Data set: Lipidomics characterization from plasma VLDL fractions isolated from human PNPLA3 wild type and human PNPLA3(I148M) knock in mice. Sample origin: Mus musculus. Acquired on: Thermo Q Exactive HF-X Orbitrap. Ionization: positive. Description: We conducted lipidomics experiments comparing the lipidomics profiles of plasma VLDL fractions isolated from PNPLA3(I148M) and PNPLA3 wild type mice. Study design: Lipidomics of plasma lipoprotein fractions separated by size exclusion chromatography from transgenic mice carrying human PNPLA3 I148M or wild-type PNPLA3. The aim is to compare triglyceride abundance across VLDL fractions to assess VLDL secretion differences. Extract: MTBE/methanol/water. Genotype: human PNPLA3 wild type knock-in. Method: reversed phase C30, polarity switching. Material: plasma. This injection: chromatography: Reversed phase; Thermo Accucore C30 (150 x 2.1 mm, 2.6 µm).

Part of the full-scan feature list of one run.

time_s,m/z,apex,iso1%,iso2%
1115,228.1455,1.3e5,-,-
1115,536.5228,1.2e5,-,-
1115,343.1537,1.1e5,-,-
1117,367.1706,9.4e4,-,-
1118,337.1604,1.2e5,-,-
1118,267.1436,1.0e5,-,-
1119,212.1394,1.2e5,-,-
1120,278.2688,1.1e5,-,-
1120,1017.8942,1.4e5,-,-
1120,261.2423,1.3e5,-,-
1120,617.6348,1.0e5,-,-
1120,215.1389,9.8e4,-,-
1121,263.1865,1.4e5,-,-
1121,295.1512,1.3e5,-,-
1121,286.2376,1.2e5,-,-
1121,351.2141,9.2e4,-,-
1122,667.6625,1.4e5,-,-
1122,293.1967,1.1e5,-,-
1122,732.5467,1.0e5,-,-
1122,315.1224,9.9e4,-,-
1123,275.1465,1.3e5,-,-
1123,240.1530,1.3e5,-,-
1124,281.2335,1.4e5,-,-
1124,692.6151,1.3e5,-,-
1124,218.1080,1.1e5,-,-
1124,309.1671,1.1e5,-,-
1125,217.1197,1.3e5,-,-
1125,378.3210,1.3e5,-,-
1126,277.2019,1.3e5,-,-
1126,296.2071,1.0e5,-,-
1126,238.1661,9.3e4,-,-
1127,340.3322,1.5e5,-,-
1127,293.2086,1.3e5,-,-
1127,875.7567,1.1e5,-,-
1127,285.1920,1.0e5,-,-
1127,243.1815,9.6e4,-,-
1128,295.2491,1.8e5,-,-
1128,323.1453,1.8e5,-,-
1128,713.6563,1.7e5,-,-
1128,265.0034,1.6e5,-,-
1128,535.5027,1.4e5,-,-
1128,668.6179,1.2e5,-,-
1128,801.4955,1.1e5,-,-
1128,266.2226,1.1e5,-,-
1128,203.1504,1.1e5,-,-
1128,665.5994,1.6e5,-,-
1128,328.2845,1.2e5,-,-
1128,757.6930,1.0e5,-,-
1129,647.5598,1.6e5,-,-
1129,321.2034,1.1e5,-,-
1129,499.4039,1.1e5,-,-
1129,353.2297,1.1e5,-,-
1130,605.5995,2.4e5,-,-
1130,392.2879,1.4e5,-,-
1130,301.1261,1.3e5,-,-
1130,267.1929,1.2e5,-,-
1130,233.1536,1.1e5,-,-
1130,517.5099,1.0e5,-,-
1131,510.4035,1.3e5,-,-
1131,339.2503,1.3e5,-,-
1131,407.3347,1.2e5,-,-
1131,225.2073,1.1e5,-,-
1131,220.9345,1.1e5,-,-
1132,240.1080,1.4e5,-,-
1132,243.0194,1.1e5,-,-
1133,453.3981,1.5e5,-,-
1133,293.1969,1.4e5,-,-
1133,281.1597,1.2e5,-,-
1133,257.1143,1.1e5,-,-
1134,230.1238,4.0e5,-,-
1134,280.1759,2.0e5,-,-
1134,814.7150,1.8e5,-,-
1134,606.6020,1.5e5,-,-
1134,266.1475,1.3e5,-,-
1134,272.1855,1.3e5,-,-
1134,337.1980,1.2e5,-,-
1135,369.2976,2.3e5,-,-
1135,335.2189,1.5e5,-,-
1135,329.1568,1.3e5,-,-
1135,341.1117,1.2e5,-,-
1135,295.0900,9.2e4,-,-
1135,542.4267,1.9e5,-,-
1135,252.1810,1.8e5,-,-
1135,390.2978,1.5e5,-,-
1135,364.3053,1.4e5,-,-
1135,275.1465,1.3e5,-,-
1135,320.2558,1.3e5,-,-
1135,333.2396,1.3e5,-,-
1135,315.1223,1.2e5,-,-
1135,335.9782,1.2e5,-,-
1135,289.1164,1.1e5,-,-
1135,321.1666,1.1e5,-,-
1135,617.6346,1.0e5,-,-
1135,270.1558,1.0e5,-,-
1135,353.1929,1.0e5,-,-
1136,219.1449,2.6e5,-,-
1136,321.2642,1.4e5,-,-
1136,373.1832,1.0e5,-,-
1137,278.2690,1.3e5,-,-
1137,251.2230,1.3e5,-,-
1138,258.1560,1.3e5,-,-
1138,211.1440,1.3e5,-,-
1138,475.3937,1.2e5,-,-
1138,357.1519,1.1e5,-,-
1139,760.8636,1.9e5,-,-
1139,740.5781,1.7e5,-,-
1139,365.1923,1.4e5,-,-
1139,283.0700,1.2e5,-,-
1140,221.1759,1.9e5,-,-
1140,341.1932,1.9e5,-,-
1140,339.2138,1.5e5,-,-
1140,496.3848,1.5e5,-,-
1140,432.2382,1.3e5,-,-
1140,201.1233,1.2e5,-,-
1140,409.3716,1.2e5,-,-
1140,327.2018,9.7e4,-,-
1141,343.1537,1.3e5,-,-
1141,245.1360,1.2e5,-,-
1141,353.2296,9.7e4,-,-
1142,291.2537,1.6e5,-,-
1142,295.2242,1.2e5,-,-
1142,262.0502,1.1e5,-,-
1142,561.5721,3.2e5,-,-
1143,333.2396,1.4e5,-,-
1143,407.3346,1.2e5,-,-
1143,321.2036,1.1e5,-,-
1143,692.6150,1.1e5,-,-
1143,276.1567,1.1e5,-,-
1144,262.1131,1.3e5,-,-
1144,294.2277,1.3e5,-,-
1144,373.1830,1.1e5,-,-
1145,751.6329,1.5e5,-,-
1145,343.2457,1.4e5,-,-
1145,249.1331,1.0e5,-,-
1146,744.6734,1.9e5,-,-
1146,323.1825,1.7e5,-,-
1146,254.1609,1.7e5,-,-
1146,814.7151,1.4e5,-,-
1146,406.2929,1.4e5,-,-
1146,278.1600,1.4e5,-,-
1146,297.2034,1.3e5,-,-
1146,368.3158,1.3e5,-,-
1146,510.4029,1.2e5,-,-
1146,785.6879,1.2e5,-,-
1146,228.1456,1.2e5,-,-
1146,220.9345,1.1e5,-,-
1146,299.2192,1.1e5,-,-
1146,703.5394,1.1e5,-,-
1147,209.1648,1.6e5,-,-
1147,297.1670,1.6e5,-,-
1147,323.2189,1.4e5,-,-
1147,301.1262,1.3e5,-,-
1147,224.1587,1.0e5,-,-
1148,210.1794,2.2e5,-,-
1148,252.1447,1.8e5,-,-
1148,476.3066,1.6e5,-,-
1148,265.1324,1.5e5,-,-
1148,378.3212,1.3e5,-,-
1148,229.1912,1.2e5,-,-
1148,337.1379,1.1e5,-,-
1149,212.1586,2.3e5,-,-
1149,261.2423,1.5e5,-,-
1149,228.1168,1.5e5,-,-
1149,801.4945,1.2e5,-,-
1149,305.1572,1.2e5,-,-
1150,700.6069,3.2e5,-,-
1150,277.0692,2.6e5,-,-
1150,408.3323,1.8e5,-,-
1150,210.0984,1.6e5,-,-
1150,341.1117,1.3e5,-,-
1150,366.1394,1.1e5,-,-
1150,1018.8972,3.0e5,-,-
1150,243.0912,1.1e5,-,-
1151,430.3642,1.3e5,-,-
1152,420.3318,1.5e5,-,-
1152,286.2375,1.4e5,-,-
1152,432.2382,1.2e5,-,-
1152,659.5138,1.1e5,-,-
1152,706.5948,1.1e5,-,-
1153,1017.8937,2.7e5,-,-
1153,995.9115,2.3e5,83,-
1153,218.1081,1.3e5,-,-
1154,591.5648,3.2e5,50,-
1154,415.3032,3.0e5,-,-
1154,337.1601,1.6e5,-,-
1154,740.5781,1.5e5,-,-
1154,497.4246,1.5e5,-,-
1154,262.1131,1.3e5,-,-
1154,278.2688,1.3e5,-,-
1154,293.2086,1.2e5,-,-
1154,293.1969,1.2e5,-,-
1154,211.1440,1.1e5,-,-
1154,295.1512,1.1e5,-,-
1155,429.3187,1.5e5,-,-
1155,341.2298,1.4e5,-,-
1155,409.3717,1.4e5,-,-
1155,444.1865,9.7e4,-,-
1156,271.1764,1.7e5,-,-
1156,209.1648,1.5e5,-,-
1156,281.1597,1.4e5,-,-
1156,740.7007,1.3e5,-,-
1156,261.1960,1.2e5,-,-
1156,531.5253,1.2e5,-,-
1156,264.1810,1.1e5,-,-
1156,369.2610,9.9e4,-,-
1157,263.1865,1.4e5,-,-
1158,392.2878,1.4e5,-,-
1158,220.9346,9.8e4,-,-
1159,510.4034,1.3e5,-,-
1159,289.1164,1.2e5,-,-
1159,353.1929,1.1e5,-,-
1159,327.2019,1.0e5,-,-
1159,238.1659,9.4e4,-,-
1160,325.1615,2.5e5,-,-
1160,814.7145,1.5e5,-,-
1160,364.3053,1.2e5,-,-
1160,353.2296,1.1e5,-,-
1160,476.3071,1.1e5,-,-
1160,660.6096,1.1e5,-,-
1161,373.1832,1.8e5,-,-
1161,229.1047,1.5e5,-,-
1161,243.0193,1.4e5,-,-
1161,217.1197,1.4e5,-,-
1161,201.1233,1.1e5,-,-
1161,354.2850,1.0e5,-,-
1161,229.1912,9.7e4,-,-
1162,680.5788,3.3e5,-,-
1162,240.1452,1.9e5,-,-
1162,266.1475,1.5e5,-,-
1162,947.9125,1.5e5,-,-
1162,262.1131,1.4e5,-,-
1162,667.6626,1.3e5,-,-
1163,288.9218,1.5e5,-,-
1163,329.1569,1.1e5,-,-
1164,274.2014,1.2e5,-,-
1164,293.2086,1.2e5,-,-
1164,409.3716,1.1e5,-,-
1164,216.1456,1.1e5,-,-
1164,240.1530,1.1e5,-,-
1164,258.1560,1.5e5,-,-
1164,204.1239,1.4e5,-,-
1164,241.0695,1.3e5,-,-
1164,265.1266,1.3e5,-,-
1164,230.1751,1.3e5,-,-
1164,225.1604,1.2e5,-,-
1164,706.5942,1.2e5,-,-
1164,483.2720,1.1e5,-,-
1165,425.2872,2.1e5,-,-
1165,207.1492,1.4e5,-,-
1165,283.0700,1.1e5,-,-
1166,337.1379,1.3e5,-,-
1166,205.1083,9.7e4,-,-
1167,210.0851,1.5e5,-,-
1167,279.1576,1.4e5,-,-
1167,248.1119,1.1e5,-,-
1168,248.1868,1.6e5,-,-
1168,557.4461,9.7e4,-,-
1169,743.6774,1.2e5,-,-
1169,277.2018,1.2e5,-,-
1169,216.1594,1.2e5,-,-
1169,243.1704,1.1e5,-,-
1169,279.1440,1.0e5,-,-
1170,661.6611,1.6e5,-,-
1170,688.5209,1.4e5,-,-
1171,432.2382,1.2e5,-,-
1171,335.9781,1.2e5,-,-
1171,235.1177,9.7e4,-,-
1172,785.6880,1.7e5,-,-
1172,329.1569,1.4e5,-,-
1172,592.5670,1.3e5,-,-
1172,814.7153,1.3e5,-,-
1172,739.7038,9.6e4,-,-
1172,245.1360,1.5e5,-,-
1172,305.1571,1.5e5,-,-
1172,497.4244,1.4e5,-,-
1172,301.1260,1.2e5,-,-
1172,535.5024,1.1e5,-,-
1172,261.1960,1.1e5,-,-
1172,672.5263,9.2e4,-,-
1173,513.4197,1.3e5,-,-
1173,476.3065,1.2e5,-,-
1173,257.1143,1.1e5,-,-
1173,296.2072,1.1e5,-,-
1174,218.1080,1.4e5,-,-
1174,281.2334,1.3e5,-,-
1174,364.3053,1.3e5,-,-
1175,942.7561,2.2e5,-,-
1175,744.6735,1.8e5,-,-
1175,766.7170,1.6e5,-,-
1175,381.3403,1.4e5,-,-
1175,243.0193,1.3e5,-,-
1175,801.4950,1.3e5,-,-
1175,281.1596,1.3e5,-,-
1175,338.1079,1.3e5,-,-
1175,686.6562,1.2e5,-,-
1175,518.2597,1.0e5,-,-
1176,992.7705,1.9e5,68,-
1176,659.5136,1.4e5,-,-
1176,216.1456,1.4e5,-,-
1176,291.2538,1.4e5,-,-
1176,341.2298,1.3e5,-,-
1176,645.6657,1.1e5,-,-
1177,378.3212,1.3e5,-,-
1178,357.1520,1.2e5,-,-
1179,725.6882,1.5e5,-,-
1179,241.0696,1.3e5,-,-
1179,620.5979,1.1e5,-,-
1180,240.1529,1.3e5,-,-
1180,309.1675,1.2e5,-,-
1180,222.1713,1.1e5,-,-
1180,354.2849,1.1e5,-,-
1181,294.9388,1.9e5,-,-
1181,444.3237,1.3e5,-,-
1181,893.7435,1.3e5,-,-
1182,360.1802,1.9e5,-,-
1182,713.6558,1.4e5,-,-
1182,740.5790,1.3e5,-,-
1182,233.1009,1.2e5,-,-
1182,419.3150,1.1e5,-,-
1182,243.0913,9.4e4,-,-
1183,321.2035,1.5e5,-,-
1183,689.6926,1.3e5,-,-
1184,892.7399,1.8e5,-,-
1184,343.2455,1.8e5,-,-
1184,212.1757,1.7e5,-,-
1184,252.1448,1.5e5,-,-
1185,272.1855,1.3e5,-,-
1185,251.1252,1.3e5,-,-
1185,262.1131,1.3e5,-,-
1185,740.7012,1.3e5,-,-
1185,216.1594,1.2e5,-,-
1186,510.4035,1.3e5,-,-
1186,240.1899,1.1e5,-,-
1186,243.1815,1.1e5,-,-
1186,458.3394,1.1e5,-,-
1186,254.1609,1.6e5,-,-
1186,222.1347,1.5e5,-,-
1186,413.3235,1.3e5,-,-
1186,294.2277,1.3e5,-,-
1186,263.1865,1.2e5,-,-
1186,520.3331,1.2e5,-,-
1187,268.1397,1.9e5,-,-
1187,216.1456,1.5e5,-,-
1187,225.2073,1.2e5,-,-
1187,688.5211,1.1e5,-,-
1187,354.2850,1.1e5,-,-
1188,633.6302,2.1e5,-,-
1188,277.2020,1.4e5,-,-
1188,293.1721,1.3e5,-,-
1188,339.2139,1.2e5,-,-
1189,968.7707,3.2e5,65,-
1189,246.1202,1.6e5,-,-
1189,264.1810,1.5e5,-,-
1189,293.2086,1.3e5,-,-
1189,743.6778,1.3e5,-,-
1189,815.7168,1.2e5,-,-
1190,443.3343,3.4e5,-,-
1190,746.5628,1.5e5,-,-
1190,295.2242,1.4e5,-,-
1190,341.2298,1.4e5,-,-
1190,270.1423,1.3e5,-,-
1190,353.1933,1.2e5,-,-
1190,265.1265,1.2e5,-,-
1190,801.4939,1.2e5,-,-
1190,353.2295,1.1e5,-,-
1191,392.2879,1.2e5,-,-
1191,475.3934,1.2e5,-,-
1192,873.6951,1.5e5,-,-
1193,281.2334,1.2e5,-,-
1193,892.7401,1.8e5,-,-
1193,210.0850,1.4e5,-,-
1193,265.0035,1.2e5,-,-
1193,293.1968,1.1e5,-,-
1193,706.5943,1.1e5,-,-
1193,222.1713,1.1e5,-,-
1194,868.7392,3.9e5,67,-
1194,923.7110,2.4e5,70,-
1194,751.6328,1.7e5,-,-
1194,201.1234,1.4e5,-,-
1194,275.1465,1.4e5,-,-
1194,466.3756,1.4e5,-,-
1194,266.1476,1.3e5,-,-
1194,339.2504,1.2e5,-,-
1194,667.6628,1.1e5,-,-
1195,551.2408,2.2e5,-,-
1195,278.2689,1.5e5,-,-
1195,381.3402,1.3e5,-,-
1196,438.2275,1.1e5,-,-
1196,368.3159,9.7e4,-,-
1197,689.6428,1.5e5,-,-
1197,373.1831,1.4e5,-,-
1197,240.1079,1.2e5,-,-
1197,226.1550,9.6e4,-,-
1198,213.1710,1.8e5,-,-
1198,628.4999,1.8e5,-,-
1198,261.1961,1.4e5,-,-
1198,378.3210,1.3e5,-,-
1198,245.1608,1.0e5,-,-
1199,269.1605,2.0e5,-,-
1199,270.1559,1.3e5,-,-
